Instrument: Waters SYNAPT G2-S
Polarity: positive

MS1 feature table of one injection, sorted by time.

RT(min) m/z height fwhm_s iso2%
8.67 413.265 2.7e2 17 -
8.68 659.514 4.6e2 15 -
8.68 820.495 3.3e2 4 -
8.70 732.545 2.7e3 7 -
8.70 383.362 7.3e2 5 -
8.70 514.376 3.6e2 9 -
8.70 669.508 3.6e2 5 -
8.70 536.390 2.9e2 15 -
8.72 644.494 5.1e3 3 -
8.72 688.520 2.4e3 3 -
8.72 173.079 3.1e2 34 -
8.74 305.245 4.9e2 18 -
8.74 489.292 3.4e2 9 -
8.74 470.346 3.0e2 8 -
8.74 810.430 2.9e2 19 -
8.75 672.525 1.2e3 4 -
8.75 311.256 8.2e2 8 -
8.75 465.378 6.9e2 13 -
8.75 847.409 3.8e2 6 -
8.75 662.445 3.4e2 4 -
8.77 524.371 5.2e3 4 -
8.77 451.363 5.2e3 4 -
8.77 424.364 4.0e3 3 -
8.77 495.388 1.6e3 5 -
8.77 737.259 8.9e2 5 -
8.77 313.214 8.3e2 6 -
8.77 550.627 5.7e2 6 -
8.77 790.596 4.3e2 7 -
8.77 378.330 3.3e2 5 -
8.79 341.266 4.3e3 4 -
8.79 319.284 3.1e3 3 -
8.79 151.097 2.4e3 4 -
8.79 357.240 2.0e3 3 -
8.79 385.292 1.3e3 5 -
8.79 195.123 1.0e3 5 -
8.79 429.319 9.7e2 4 -
8.79 401.267 9.7e2 8 -
8.79 702.540 7.3e2 10 -
8.79 306.280 5.9e2 11 -
8.79 574.394 5.6e2 5 -
